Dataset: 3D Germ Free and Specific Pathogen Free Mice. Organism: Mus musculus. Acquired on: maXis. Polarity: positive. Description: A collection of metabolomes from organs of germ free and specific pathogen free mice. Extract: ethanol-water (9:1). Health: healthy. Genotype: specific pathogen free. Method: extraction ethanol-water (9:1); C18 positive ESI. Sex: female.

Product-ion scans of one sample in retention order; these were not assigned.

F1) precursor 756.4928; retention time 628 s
[
• pico 184.0764 intens. 999
• pico 184.1097 intens. 160
• pico 200.1228 intens. 790
• pico 203.1286 intens. 226
• pico 258.1652 intens. 232
• pico 264.1873 intens. 201
• pico 663.4622 intens. 162
• pico 754.0060 intens. 160
• pico 754.5188 intens. 154
• pico 756.4838 intens. 306
]

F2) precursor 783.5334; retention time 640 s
[
• pico 87.0499 intens. 279
• pico 124.0899 intens. 999
• pico 157.1319 intens. 135
• pico 184.0745 intens. 120
• pico 200.1221 intens. 166
• pico 215.1487 intens. 114
• pico 229.1406 intens. 129
• pico 256.1744 intens. 120
• pico 287.1792 intens. 107
• pico 399.3166 intens. 122
]

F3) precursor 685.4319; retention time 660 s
[
• pico 149.9867 intens. 147
• pico 150.9865 intens. 152
• pico 172.0358 intens. 150
• pico 209.0818 intens. 166
• pico 219.1273 intens. 147
• pico 395.3622 intens. 159
• pico 426.3093 intens. 166
• pico 579.3692 intens. 157
• pico 683.4229 intens. 163
• pico 685.4318 intens. 999
]

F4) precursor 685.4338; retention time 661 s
[
• pico 124.1425 intens. 139
• pico 171.1033 intens. 166
• pico 175.1099 intens. 139
• pico 184.9720 intens. 133
• pico 273.1392 intens. 135
• pico 375.1681 intens. 135
• pico 429.7617 intens. 139
• pico 584.9091 intens. 137
• pico 647.2691 intens. 137
• pico 685.4308 intens. 999
]

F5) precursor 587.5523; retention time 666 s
[
• pico 113.9127 intens. 117
• pico 184.8972 intens. 123
• pico 189.1143 intens. 115
• pico 211.0832 intens. 121
• pico 256.8325 intens. 117
• pico 305.0663 intens. 148
• pico 368.0297 intens. 142
• pico 541.3282 intens. 121
• pico 585.4744 intens. 168
• pico 587.5516 intens. 999
]

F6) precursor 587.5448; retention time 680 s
[
• pico 121.0638 intens. 111
• pico 147.1184 intens. 106
• pico 173.0882 intens. 106
• pico 266.0803 intens. 111
• pico 267.1579 intens. 109
• pico 277.1526 intens. 111
• pico 348.2563 intens. 106
• pico 496.3282 intens. 113
• pico 585.5762 intens. 147
• pico 587.5424 intens. 999
]

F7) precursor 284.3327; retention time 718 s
[
• pico 80.9560 intens. 263
• pico 105.0640 intens. 230
• pico 116.9938 intens. 192
• pico 121.1034 intens. 174
• pico 135.1236 intens. 174
• pico 141.0940 intens. 207
• pico 209.1255 intens. 204
• pico 226.1720 intens. 230
• pico 230.1322 intens. 219
• pico 284.3297 intens. 999
]

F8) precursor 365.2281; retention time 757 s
[
• pico 97.0686 intens. 627
• pico 111.0575 intens. 685
• pico 162.9965 intens. 696
• pico 271.1695 intens. 999
• pico 277.1762 intens. 676
• pico 285.0145 intens. 637
• pico 307.2240 intens. 656
• pico 324.3243 intens. 725
• pico 339.7075 intens. 656
• pico 352.3940 intens. 685
]

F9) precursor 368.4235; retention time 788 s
[
• pico 124.1273 intens. 81
• pico 130.1628 intens. 62
• pico 133.0927 intens. 119
• pico 213.1107 intens. 82
• pico 313.6819 intens. 74
• pico 319.0028 intens. 62
• pico 324.3206 intens. 116
• pico 325.3228 intens. 94
• pico 325.3470 intens. 65
• pico 368.4223 intens. 999
]

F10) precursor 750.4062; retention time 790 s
[
• pico 216.9227 intens. 118
• pico 226.8632 intens. 64
• pico 226.9538 intens. 86
• pico 255.1518 intens. 65
• pico 709.3779 intens. 999
• pico 710.3820 intens. 353
• pico 711.3820 intens. 274
• pico 711.4505 intens. 69
• pico 712.3821 intens. 267
• pico 713.3749 intens. 74
]
